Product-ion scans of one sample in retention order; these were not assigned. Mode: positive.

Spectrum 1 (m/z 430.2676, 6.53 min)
(136.1122 999);
(180.1016 346);
(259.1778 330);
(107.0832 288);
(428.3128 237);
(227.1525 236);
(133.1019 228);
(168.1001 197);
(113.0575 175);
(120.0821 169);
(95.0839 160);
(209.1179 160);
(213.1626 160);
(428.2671 160);
(201.1274 157);
(135.0811 151);
(166.0819 151);
(215.1425 151);
(209.1520 140);
(399.0988 140);
(375.2076 139);
(122.0911 137);
(145.1023 137);
(313.2105 133);
(303.1683 130);
(245.1733 128);
(230.1553 124);
(175.1090 119)

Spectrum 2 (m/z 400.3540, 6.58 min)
(400.3537 999);
(180.1002 175);
(168.0995 104);
(166.0838 55);
(299.1978 49);
(181.1010 46);
(148.1093 46);
(233.1608 37);
(343.1970 36);
(388.2134 35);
(344.2351 33);
(108.0796 32);
(201.1265 30);
(173.1253 29);
(325.1922 28);
(171.1199 28);
(143.0879 28);
(145.1007 27);
(218.1034 27);
(283.1989 26);
(211.1525 26);
(179.1430 25);
(273.1869 25);
(258.8680 24);
(163.1092 23);
(131.0834 23);
(161.0923 23);
(161.1311 23)

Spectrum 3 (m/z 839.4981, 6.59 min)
(547.3208 999);
(839.4969 895);
(422.2389 715);
(548.3262 341);
(298.1678 326);
(715.4249 239);
(423.2446 223);
(545.3092 221);
(590.3361 217);
(595.3424 175);
(549.3356 164);
(194.1152 156);
(293.1837 148);
(168.0977 143);
(521.3074 136);
(714.4109 135);
(180.0993 126);
(272.1533 125);
(424.2495 119);
(837.4858 118);
(716.4180 114);
(396.2264 105);
(546.3000 104);
(334.2224 103);
(421.2331 93);
(166.0842 90);
(297.1566 90);
(589.3306 89)

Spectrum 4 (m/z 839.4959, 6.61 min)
(839.4969 999);
(547.3223 845);
(422.2391 593);
(180.0982 430);
(595.3445 395);
(423.2451 388);
(545.3105 387);
(837.4770 297);
(596.3439 293);
(548.3257 291);
(298.1620 249);
(136.0748 195);
(194.1179 183);
(303.1682 183);
(293.1848 182);
(549.3225 179);
(299.1610 150);
(287.1251 147);
(305.1824 146);
(597.3384 146);
(513.1887 143);
(297.1633 142);
(319.2008 140);
(519.2917 140);
(591.3451 139);
(377.1859 135);
(546.3050 131);
(589.3334 131)

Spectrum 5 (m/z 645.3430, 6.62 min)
(180.0996 999);
(303.1674 249);
(181.1014 167);
(305.1842 125);
(166.0846 110);
(148.0739 104);
(133.0861 95);
(400.2201 84);
(163.0435 84);
(188.1070 84);
(293.1810 84);
(124.0771 81);
(527.3203 81);
(304.1664 78);
(466.2206 77);
(585.3230 73);
(393.1575 72);
(388.2242 72);
(349.1757 70);
(345.1756 70);
(630.3141 70);
(595.3514 68);
(289.1531 65);
(331.1584 62);
(150.0885 60);
(254.1466 60);
(315.1673 58);
(145.0345 57)

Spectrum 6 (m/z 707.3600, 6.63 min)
(707.3599 999);
(582.2764 373);
(595.3436 218);
(457.1917 196);
(290.0995 165);
(470.2605 123);
(439.1833 122);
(583.2793 98);
(564.2675 94);
(580.2578 81);
(397.1711 75);
(596.3442 69);
(522.2520 54);
(421.1728 52);
(458.1939 51);
(546.2559 51);
(689.3482 48);
(344.1714 46);
(565.2676 41);
(440.1860 40);
(345.1770 40);
(504.2378 39);
(150.0902 34);
(471.2633 32);
(379.1629 29);
(415.1837 29);
(581.2601 29);
(417.2038 28)

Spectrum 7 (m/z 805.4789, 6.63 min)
(180.0999 999);
(513.3031 885);
(305.1835 494);
(148.1103 293);
(514.3046 281);
(209.1275 255);
(388.2202 207);
(501.3026 106);
(306.1853 102);
(617.3191 100);
(389.2260 91);
(515.3035 84);
(181.1025 83);
(502.3034 78);
(168.1015 49);
(210.1281 47);
(355.2520 46);
(595.3506 45);
(192.1001 44);
(149.1124 44);
(335.1937 39);
(166.0844 38);
(293.1863 37);
(343.1677 36);
(120.0801 36);
(303.1654 35);
(618.3308 35);
(126.0907 33)

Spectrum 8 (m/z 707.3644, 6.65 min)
(707.3635 999);
(582.2791 369);
(439.1858 170);
(290.1010 162);
(457.1955 156);
(583.2828 122);
(564.2679 107);
(595.3481 101);
(397.1759 64);
(470.2627 56);
(458.1975 50);
(522.2593 49);
(689.3499 48);
(421.1754 45);
(379.1636 39);
(440.1882 36);
(565.2721 35);
(504.2470 34);
(546.2574 34);
(584.2875 33);
(343.1634 32);
(344.1716 29);
(596.3497 25);
(580.2614 25);
(345.1789 25);
(523.2606 23);
(456.1860 23);
(150.0904 22)

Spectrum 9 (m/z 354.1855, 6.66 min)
(290.1006 999);
(345.1802 840);
(344.1759 586);
(285.1551 578);
(343.1648 509);
(126.0897 466);
(162.0916 427);
(324.1430 411);
(319.1603 395);
(166.0864 358);
(174.0887 326);
(281.1344 305);
(325.1522 297);
(323.1387 295);
(218.0768 285);
(108.0798 277);
(211.1176 269);
(305.1274 267);
(216.1007 252);
(220.1008 244);
(295.1404 234);
(326.1660 226);
(346.1824 222);
(209.1124 220);
(350.1661 220);
(291.1032 218);
(307.1432 218);
(280.1165 216)

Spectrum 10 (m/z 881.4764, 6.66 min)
(881.4801 999);
(593.3326 216);
(468.2447 187);
(343.1660 179);
(756.3889 145);
(879.4601 121);
(180.1015 114);
(301.1568 111);
(595.3483 99);
(758.4189 92);
(594.3260 86);
(760.4203 83);
(466.2350 71);
(591.3264 71);
(757.3961 66);
(759.4103 66);
(755.3766 61);
(305.1801 53);
(634.3255 53);
(239.1367 49);
(465.2144 49);
(405.1860 49);
(469.2480 48);
(596.3727 42);
(465.2628 42);
(471.2555 41);
(607.2177 41);
(118.0489 40)

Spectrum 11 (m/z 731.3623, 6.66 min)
(617.3275 999);
(492.2444 544);
(618.3329 400);
(168.1016 255);
(202.0837 221);
(493.2468 202);
(180.1039 184);
(729.3510 181);
(615.3179 169);
(313.1538 163);
(619.3268 155);
(327.1720 141);
(439.1806 128);
(257.1134 116);
(351.1681 115);
(728.4574 115);
(315.1689 114);
(470.2730 113);
(309.1422 112);
(368.1789 108);
(317.1069 107);
(617.3969 103);
(335.1843 102);
(707.3529 102);
(560.2286 99);
(158.0903 97);
(316.1701 96);
(325.1465 95)

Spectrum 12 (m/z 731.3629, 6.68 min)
(617.3289 999);
(618.3354 519);
(492.2461 418);
(180.1012 325);
(729.3539 284);
(202.0843 213);
(493.2551 200);
(168.0990 168);
(367.1621 154);
(327.1654 150);
(573.3414 139);
(309.1461 136);
(595.3350 135);
(310.1472 128);
(345.1814 121);
(619.3402 119);
(190.0842 117);
(285.1280 112);
(315.1678 104);
(513.3032 104);
(293.1821 102);
(303.1713 97);
(313.1566 95);
(126.0936 94);
(108.0796 93);
(492.3082 93);
(603.2568 93);
(276.1191 86)

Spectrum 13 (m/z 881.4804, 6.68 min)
(881.4819 999);
(593.3323 199);
(180.1022 184);
(756.3950 154);
(758.4085 145);
(466.2360 124);
(879.4644 121);
(757.4034 119);
(591.3040 108);
(168.0986 93);
(464.2622 86);
(343.1663 80);
(760.4348 78);
(468.2477 75);
(293.1880 71);
(759.4195 71);
(592.3070 69);
(287.1420 65);
(589.3290 62);
(437.2510 62);
(596.3371 62);
(479.2514 60);
(441.2651 60);
(508.2084 59);
(472.2549 58);
(683.3644 57);
(692.3122 57);
(466.1681 56)

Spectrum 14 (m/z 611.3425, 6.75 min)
(180.1015 999);
(486.2591 467);
(305.1486 374);
(468.2477 351);
(301.1534 320);
(343.1627 276);
(287.1390 244);
(426.2458 185);
(361.1779 171);
(302.1630 155);
(181.1029 146);
(184.0713 145);
(188.0696 144);
(166.0817 140);
(440.2053 133);
(168.0991 128);
(177.1117 128);
(594.3248 127);
(241.1312 126);
(315.1417 119);
(303.1637 118);
(317.1418 117);
(320.2065 116);
(133.0645 115);
(291.1609 113);
(468.2993 113);
(126.0926 110);
(204.0659 106)

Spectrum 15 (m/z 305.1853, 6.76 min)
(180.1019 999);
(123.0418 399);
(110.0962 384);
(166.0897 354);
(119.0860 315);
(171.1148 315);
(143.0891 306);
(159.1198 297);
(120.0794 267);
(240.1178 261);
(138.1137 231);
(243.1461 231);
(147.1268 228);
(267.1482 225);
(112.0743 222);
(187.1532 222);
(95.0842 219);
(131.0842 219);
(296.2092 216);
(121.0867 207);
(139.0309 207);
(77.1092 204);
(107.0818 201);
(175.0768 201);
(194.1544 201);
(217.2020 201);
(244.0818 201);
(137.0621 195)

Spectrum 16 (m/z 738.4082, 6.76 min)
(180.1013 999);
(434.2271 391);
(305.1868 170);
(181.1031 132);
(435.2332 131);
(321.1407 109);
(596.3432 82);
(192.1011 81);
(306.1890 81);
(309.1399 81);
(301.1476 75);
(595.3428 67);
(180.0483 60);
(162.0923 58);
(466.2283 57);
(639.2795 55);
(463.2523 53);
(168.1028 53);
(323.1536 53);
(261.1285 52);
(345.1791 52);
(182.1106 50);
(407.2065 49);
(468.2423 48);
(149.0588 47);
(255.1513 47);
(325.1416 47);
(468.2993 47)

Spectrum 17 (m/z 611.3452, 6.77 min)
(180.1020 999);
(486.2593 368);
(343.1642 346);
(305.1502 286);
(345.1809 262);
(301.1548 235);
(168.1012 227);
(468.2490 227);
(487.2588 219);
(361.1722 184);
(488.2637 181);
(144.0775 170);
(484.2656 165);
(360.1545 159);
(344.1707 152);
(126.0936 150);
(608.4102 148);
(287.1423 144);
(305.1843 142);
(293.1837 139);
(362.1785 138);
(194.0811 135);
(337.1825 134);
(469.2546 134);
(319.1657 132);
(430.2668 126);
(283.1414 122);
(609.4000 122)

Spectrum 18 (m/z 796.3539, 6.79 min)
(504.1772 999);
(180.1028 606);
(505.1748 415);
(335.1959 315);
(465.2785 253);
(595.3594 219);
(794.3994 213);
(293.1884 204);
(216.0959 200);
(378.1595 196);
(297.1163 195);
(596.3718 170);
(206.0801 168);
(504.2653 166);
(433.1940 164);
(506.1727 164);
(778.3672 160);
(299.1378 159);
(329.1165 159);
(257.1649 157);
(590.3013 157);
(256.1256 153);
(263.1313 151);
(174.8400 149);
(383.1942 149);
(652.4020 149);
(277.1590 147);
(90.1283 145)

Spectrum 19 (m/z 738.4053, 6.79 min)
(180.1011 999);
(434.2293 387);
(181.1039 226);
(305.1783 193);
(168.1032 163);
(595.3495 136);
(470.2621 94);
(293.1769 89);
(311.1534 84);
(306.1875 83);
(182.1051 81);
(296.1111 80);
(192.1007 76);
(476.1648 76);
(162.0895 75);
(285.1278 73);
(446.2308 72);
(321.1426 70);
(167.0883 69);
(596.3509 69);
(301.1494 68);
(435.2312 67);
(366.1885 65);
(436.2309 65);
(166.0826 61);
(113.1087 61);
(212.1113 61);
(507.7219 61)

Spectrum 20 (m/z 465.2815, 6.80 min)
(465.2813 999);
(463.2626 695);
(168.1002 523);
(109.0987 506);
(180.1004 501);
(185.1339 393);
(131.0824 387);
(174.0932 349);
(189.1218 338);
(153.0553 329);
(119.0846 324);
(166.0856 324);
(110.0662 321);
(181.1019 293);
(368.1577 288);
(135.0817 285);
(193.0856 285);
(293.1283 280);
(305.1879 277);
(167.0886 269);
(281.0776 266);
(289.1765 260);
(140.0640 257);
(159.1145 255);
(209.1083 249);
(305.1462 241);
(206.1154 235);
(343.1911 235)

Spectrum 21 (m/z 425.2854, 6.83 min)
(130.0633 999);
(256.1541 879);
(255.1436 659);
(133.1011 619);
(353.2100 596);
(227.1479 576);
(108.0782 567);
(271.1655 556);
(168.1025 536);
(175.1127 519);
(147.1169 516);
(134.1040 488);
(410.3065 488);
(187.1475 460);
(149.0977 444);
(180.1025 436);
(257.1521 428);
(123.0819 424);
(241.1846 424);
(95.0850 416);
(186.1066 416);
(213.1621 412);
(109.1013 408);
(192.1032 388);
(273.0443 388);
(185.1335 380);
(133.0617 376);
(275.1670 376)

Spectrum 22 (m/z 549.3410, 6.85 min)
(549.3451 999);
(424.2584 921);
(300.1808 688);
(180.1018 395);
(299.1770 393);
(257.1585 326);
(285.1609 319);
(425.2617 317);
(547.3542 254);
(151.0894 238);
(546.3519 224);
(547.3050 203);
(286.1676 196);
(353.2342 174);
(277.1480 172);
(253.1894 170);
(301.1875 165);
(275.1794 150);
(283.1140 147);
(363.1842 147);
(188.1277 144);
(297.1821 144);
(426.1851 142);
(311.1631 141);
(333.0919 141);
(422.2436 141);
(168.1011 139);
(295.1416 138)

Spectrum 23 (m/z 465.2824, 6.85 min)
(465.2777 999);
(180.1010 267);
(166.0895 253);
(463.2358 239);
(463.2590 236);
(301.1542 217);
(119.0848 198);
(107.0862 194);
(289.2088 193);
(179.0849 186);
(168.1038 180);
(195.1106 180);
(251.1460 179);
(307.2608 172);
(251.1723 161);
(345.1833 158);
(129.1080 156);
(380.1959 156);
(145.0986 154);
(175.1344 154);
(280.0652 153);
(337.2076 153);
(161.1317 149);
(177.0547 149);
(161.0913 147);
(185.1040 144);
(229.1319 142);
(303.1653 140)

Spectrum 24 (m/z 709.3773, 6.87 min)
(595.3486 999);
(292.1175 708);
(470.2650 564);
(596.3524 385);
(471.2663 226);
(345.1797 210);
(417.2008 160);
(293.1216 150);
(597.3521 125);
(180.1028 69);
(418.2035 48);
(707.3640 47);
(472.2710 46);
(582.2832 42);
(126.0898 41);
(346.1834 38);
(168.1009 30);
(274.1070 27);
(457.1925 25);
(294.1231 25);
(220.0910 23);
(439.1893 21)

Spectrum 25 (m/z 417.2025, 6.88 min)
(295.1439 999);
(130.0641 204);
(166.0856 163);
(292.1188 107);
(383.1258 104);
(180.1008 85);
(326.1579 82);
(236.1301 80);
(105.0692 76);
(121.0636 71);
(237.1351 64);
(277.1362 63);
(137.0992 61);
(185.1293 58);
(385.3069 56);
(162.0903 56);
(327.2350 56);
(131.0861 54);
(313.1987 54);
(357.1464 54);
(264.0995 53);
(168.0986 52);
(175.1450 52);
(289.1736 51);
(271.1983 50);
(280.1215 50);
(378.7169 50);
(381.3092 50)

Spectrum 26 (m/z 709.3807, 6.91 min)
(292.1178 999);
(595.3478 517);
(470.2629 338);
(417.1996 190);
(293.1192 177);
(596.3500 173);
(471.2668 135);
(707.3639 119);
(345.1803 108);
(180.1032 94);
(418.2051 91);
(597.3499 71);
(168.1006 71);
(294.1225 56);
(126.0885 48);
(295.1274 43);
(346.1811 37);
(177.1131 30);
(293.1824 29);
(246.1055 25);
(290.0731 24);
(416.1894 24);
(347.1612 23);
(257.1589 23);
(457.1830 23);
(236.1322 22);
(206.0789 21)

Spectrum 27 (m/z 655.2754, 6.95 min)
(655.2772 999);
(180.1004 144);
(591.3124 89);
(168.1035 82);
(484.2413 73);
(238.1051 69);
(596.2604 63);
(169.1034 54);
(531.2769 53);
(601.5165 50);
(592.3268 49);
(291.3169 47);
(480.1856 46);
(359.1600 44);
(466.2213 43);
(627.8860 43);
(332.1787 42);
(491.7978 41);
(301.1534 40);
(125.0636 40);
(450.2087 40);
(210.1172 39);
(134.0881 39);
(632.2419 39);
(467.2457 38);
(284.2056 37);
(268.2734 36);
(399.6674 36)

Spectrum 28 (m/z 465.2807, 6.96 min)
(465.2828 999);
(420.2251 350);
(180.1021 329);
(168.1018 306);
(463.2645 215);
(345.1856 209);
(251.1389 205);
(463.3162 202);
(121.1014 198);
(409.2759 188);
(255.0919 181);
(292.1264 174);
(393.2400 171);
(229.1562 166);
(237.1260 158);
(429.2728 158);
(145.1050 157);
(173.1325 155);
(261.1432 152);
(187.1141 147);
(432.2928 147);
(191.1079 145);
(361.2416 140);
(263.1142 135);
(295.2418 131);
(421.3225 131);
(307.9165 130);
(133.0982 128)

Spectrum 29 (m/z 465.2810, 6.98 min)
(465.2796 999);
(185.1331 378);
(168.1023 359);
(213.1658 341);
(157.1032 339);
(289.2137 308);
(180.1015 302);
(463.2586 282);
(298.1314 268);
(430.2699 247);
(119.0862 241);
(420.2256 233);
(145.1005 231);
(279.1503 225);
(295.1384 223);
(238.1617 215);
(254.2035 210);
(177.0919 206);
(376.2339 206);
(256.1413 204);
(130.0624 198);
(123.0775 194);
(203.1383 194);
(211.1166 192);
(131.0888 188);
(351.1949 186);
(111.0465 174);
(166.0435 174)

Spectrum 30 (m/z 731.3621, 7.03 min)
(617.3298 999);
(492.2448 499);
(618.3326 405);
(367.1634 158);
(202.0829 152);
(315.1674 143);
(493.2506 142);
(327.1680 107);
(619.3366 96);
(180.1017 91);
(190.0817 88);
(158.0933 62);
(328.1741 57);
(448.2591 56);
(203.0862 52);
(439.1903 52);
(595.3480 50);
(494.2571 49);
(293.1881 46);
(317.1139 45);
(166.0837 43);
(596.3624 39);
(669.2955 39);
(574.3440 36);
(471.2651 35);
(573.3349 35);
(206.0727 35);
(325.1547 34)

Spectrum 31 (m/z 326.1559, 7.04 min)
(238.1093 999);
(298.1310 890);
(268.1230 569);
(208.0981 362);
(215.1067 342);
(259.1150 310);
(229.1042 287);
(209.1051 257);
(231.1059 222);
(275.1266 217);
(202.0979 211);
(239.1232 211);
(216.1208 195);
(289.1341 191);
(134.1054 186);
(227.1091 183);
(228.1132 181);
(245.1162 175);
(247.1181 170);
(266.1214 170);
(257.1198 150);
(309.2050 145);
(217.1100 134);
(277.1459 131);
(237.1108 129);
(200.9741 128);
(113.1384 126);
(155.1009 125)

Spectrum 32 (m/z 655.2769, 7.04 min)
(655.2755 999);
(236.1280 204);
(204.1010 112);
(301.1530 112);
(238.1071 94);
(168.1010 86);
(303.1641 84);
(177.0563 82);
(299.1380 74);
(357.1505 73);
(134.0981 73);
(166.0846 69);
(275.1726 67);
(210.1199 66);
(469.2615 61);
(275.1319 59);
(597.3508 59);
(431.1666 58);
(596.2542 56);
(597.2707 56);
(595.3472 55);
(296.1476 55);
(171.8567 52);
(345.1873 52);
(180.1026 51);
(351.3181 51);
(393.2519 50);
(361.2110 48)

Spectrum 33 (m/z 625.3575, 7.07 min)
(622.0296 999);
(623.0325 421);
(540.0059 148);
(291.1715 111);
(182.1195 90);
(307.2009 79);
(541.0079 78);
(477.9869 78);
(558.0139 63);
(150.0897 55);
(180.1014 55);
(455.9878 54);
(208.0952 43);
(192.1020 42);
(393.9747 41);
(415.9716 41);
(166.0874 37);
(168.1000 37);
(301.1578 36);
(394.9645 36);
(478.9840 35);
(353.9578 34);
(475.9872 33);
(333.1837 33);
(133.0818 32);
(292.9306 31);
(289.9447 31);
(287.9485 29)

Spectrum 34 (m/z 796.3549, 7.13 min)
(504.1762 999);
(180.1004 851);
(505.1783 398);
(181.1068 299);
(194.1192 226);
(305.1821 210);
(206.0783 207);
(590.3029 172);
(168.1000 168);
(182.0807 161);
(315.1674 153);
(595.3464 147);
(393.3070 144);
(465.2168 135);
(489.2729 130);
(319.1082 122);
(745.4843 122);
(290.1508 115);
(564.1929 115);
(659.2232 115);
(474.1630 113);
(755.0640 113);
(130.0925 112);
(317.1582 112);
(506.1813 111);
(521.2197 109);
(492.1790 108);
(574.2872 108)

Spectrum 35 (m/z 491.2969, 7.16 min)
(491.2981 999);
(187.1475 254);
(201.0867 216);
(161.0939 197);
(195.1181 192);
(489.2808 190);
(143.0857 188);
(133.0640 187);
(165.0904 185);
(173.1346 185);
(126.0904 183);
(357.2055 183);
(168.1002 182);
(261.1422 170);
(325.2184 169);
(137.0923 165);
(203.1779 165);
(145.1011 164);
(157.0965 162);
(217.1256 160);
(181.0888 156);
(203.1128 156);
(133.0997 154);
(475.3106 154);
(159.0794 149);
(171.1158 142);
(179.0660 141);
(206.0896 141)

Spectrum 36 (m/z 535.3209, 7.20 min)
(535.3239 999);
(180.1007 790);
(533.3037 648);
(533.3805 558);
(126.0936 425);
(171.1017 380);
(150.0845 367);
(261.1480 367);
(145.1017 351);
(173.1331 338);
(295.1505 332);
(413.2642 322);
(275.1539 316);
(532.3077 316);
(331.1251 313);
(207.1022 309);
(123.0775 306);
(297.1371 306);
(263.1652 297);
(479.2221 297);
(257.1897 293);
(297.2019 293);
(471.2821 293);
(327.2338 287);
(470.1676 284);
(158.1157 277);
(168.0986 264);
(165.1303 261)

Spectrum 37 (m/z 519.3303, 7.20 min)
(519.3276 999);
(517.3109 426);
(261.1431 391);
(279.1590 274);
(183.1165 270);
(501.3137 260);
(179.0627 241);
(180.0978 241);
(470.2576 237);
(277.1457 222);
(163.1447 218);
(293.1822 212);
(213.1547 204);
(215.1881 204);
(516.3083 204);
(119.0829 200);
(253.1967 196);
(193.1170 190);
(209.1370 190);
(273.1480 185);
(191.1061 181);
(419.2378 181);
(147.1124 175);
(345.1774 169);
(217.1257 167);
(259.0523 161);
(330.1131 161);
(336.2047 161)

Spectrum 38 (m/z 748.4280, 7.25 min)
(180.1012 999);
(456.2480 930);
(331.1654 400);
(457.2500 204);
(181.1045 157);
(152.0703 114);
(332.1669 111);
(305.1846 94);
(455.2624 80);
(163.0844 53);
(458.2570 49);
(126.0902 46);
(330.1547 45);
(206.0828 42);
(285.1008 37);
(355.2420 36);
(346.2200 35);
(294.1943 35);
(589.2863 35);
(306.1890 34);
(745.4462 34);
(291.1723 34);
(293.1905 33);
(456.3348 30);
(131.0896 30);
(489.7585 30);
(136.0756 29);
(136.1165 29)

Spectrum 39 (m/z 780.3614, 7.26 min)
(488.1788 999);
(180.1019 534);
(489.1863 382);
(305.1872 204);
(293.1863 171);
(181.1048 151);
(491.1936 132);
(465.2207 112);
(168.1021 106);
(306.1852 106);
(299.1386 92);
(483.2784 90);
(592.3224 88);
(594.3224 88);
(304.1469 81);
(590.3061 80);
(595.3391 78);
(315.1700 77);
(482.1778 76);
(482.2534 76);
(404.3659 75);
(447.1894 75);
(455.3388 74);
(490.1713 74);
(296.1199 72);
(366.7097 72);
(61.0639 71);
(620.3374 71)

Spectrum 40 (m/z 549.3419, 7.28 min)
(180.1013 999);
(257.1644 429);
(134.0961 220);
(181.1051 110);
(258.1684 94);
(150.0915 41);
(132.0800 41);
(135.0992 35);
(305.1836 34);
(255.1470 33);
(424.2592 32);
(182.1084 31);
(124.0750 30);
(299.1777 27);
(126.0912 23);
(133.0842 20)

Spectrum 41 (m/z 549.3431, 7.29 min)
(180.1014 999);
(257.1640 405);
(134.0957 204);
(181.1044 127);
(258.1653 64);
(132.0823 43);
(424.2577 35);
(305.1856 26);
(299.1766 26);
(300.1789 22);
(135.0989 21);
(138.0908 21);
(124.0747 21);
(182.1073 20)

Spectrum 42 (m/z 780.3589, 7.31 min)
(180.1026 999);
(488.1795 836);
(359.1882 338);
(489.1773 290);
(357.1916 276);
(465.2199 249);
(305.1884 247);
(136.0771 245);
(471.2745 224);
(181.1044 220);
(464.2272 213);
(487.2428 208);
(630.2938 206);
(303.1674 204);
(449.2423 197);
(477.1777 197);
(778.4392 193);
(287.1789 179);
(129.1104 177);
(553.7716 174);
(596.3453 174);
(351.1800 172);
(377.7158 170);
(138.0552 168);
(470.2512 168);
(603.7560 165);
(649.2834 165);
(168.1043 163)

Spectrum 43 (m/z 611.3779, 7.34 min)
(194.1167 999);
(319.1981 245);
(180.1002 236);
(195.1222 139);
(609.3896 90);
(609.4228 84);
(145.0477 75);
(150.0891 69);
(471.2732 66);
(126.0870 65);
(168.1010 60);
(199.1129 58);
(485.2919 58);
(592.4353 56);
(320.2061 55);
(454.1902 54);
(591.3267 54);
(250.0050 52);
(319.2537 52);
(313.1570 50);
(484.2447 50);
(362.1411 49);
(556.1596 48);
(301.1573 46);
(557.1398 46);
(101.0858 46);
(162.1148 45);
(202.0791 45)

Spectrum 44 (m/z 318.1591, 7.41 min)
(180.1010 999);
(206.0484 412);
(224.0563 362);
(242.0670 160);
(121.0891 118);
(181.1057 109);
(225.0609 105);
(138.0914 104);
(175.1483 80);
(136.1078 79);
(212.0561 72);
(188.0384 70);
(210.0446 63);
(162.0947 59);
(240.0571 57);
(135.1016 54);
(204.0282 53);
(120.0820 48);
(143.0960 48);
(132.0175 47);
(208.0431 46);
(139.0050 44);
(180.0701 43);
(207.0514 43);
(222.0431 43);
(149.1349 42);
(258.2274 42);
(165.0919 39)

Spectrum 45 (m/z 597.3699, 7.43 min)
(180.1052 999);
(181.1055 472);
(305.1871 241);
(126.0912 90);
(306.1893 50);
(138.0911 30);
(182.1070 30);
(303.1704 20)

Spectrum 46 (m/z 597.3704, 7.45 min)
(180.1050 999);
(181.1055 439);
(305.1868 211);
(126.0913 78);
(306.1889 36);
(138.0912 30);
(182.1066 30)

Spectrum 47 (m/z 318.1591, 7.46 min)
(180.1016 999);
(224.0577 533);
(206.0484 502);
(242.0689 277);
(138.0918 119);
(181.1031 119);
(225.0629 97);
(222.0421 90);
(170.0491 70);
(204.0341 68);
(120.0809 67);
(134.0264 65);
(161.1338 63);
(121.0922 60);
(201.1668 57);
(240.0782 57);
(295.1357 57);
(207.0508 55);
(188.0340 48);
(134.0074 46);
(160.0386 44);
(266.0996 44);
(136.1304 43);
(202.0716 43);
(227.1115 42);
(258.0693 42);
(180.0655 41);
(96.0791 39)

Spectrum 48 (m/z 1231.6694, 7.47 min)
(635.3115 999);
(510.2272 543);
(1231.6704 498);
(636.3133 364);
(456.2180 172);
(511.2286 158);
(349.1432 106);
(637.3161 102);
(367.1540 89);
(331.1342 53);
(633.2965 52);
(466.2361 33);
(385.1443 33);
(457.2207 33);
(1229.6504 29);
(939.4854 28);
(512.2286 27);
(332.1379 24);
(350.1456 22);
(634.2878 21)

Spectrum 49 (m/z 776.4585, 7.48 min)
(180.1015 999);
(484.2806 877);
(485.2831 243);
(359.1956 226);
(181.1043 137);
(305.1855 103);
(303.1696 66);
(360.1989 60);
(486.2844 54);
(482.2701 22)

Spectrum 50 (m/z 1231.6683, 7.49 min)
(635.3113 999);
(1231.6694 475);
(510.2268 399);
(636.3146 323);
(456.2159 182);
(511.2289 142);
(367.1539 110);
(349.1428 92);
(637.3184 87);
(633.2931 58);
(331.1326 47);
(512.2336 39);
(457.2211 39);
(927.4973 35);
(466.2356 33);
(634.2964 33);
(1229.6577 27);
(350.1486 25);
(368.1595 24);
(508.2108 24);
(939.4857 22);
(385.1429 22);
(619.3439 21)

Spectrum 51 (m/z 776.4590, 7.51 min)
(180.1013 999);
(484.2793 886);
(485.2830 278);
(359.1957 242);
(181.1048 145);
(305.1846 117);
(360.2001 52);
(303.1708 50);
(486.2871 45);
(306.1867 35);
(192.1005 22)

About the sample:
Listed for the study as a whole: Homo sapiens, Rattus norvegicus
Instrument: maXis
Preparation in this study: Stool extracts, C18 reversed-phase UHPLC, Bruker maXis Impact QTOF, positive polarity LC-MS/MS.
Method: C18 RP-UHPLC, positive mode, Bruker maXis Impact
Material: stool
Study: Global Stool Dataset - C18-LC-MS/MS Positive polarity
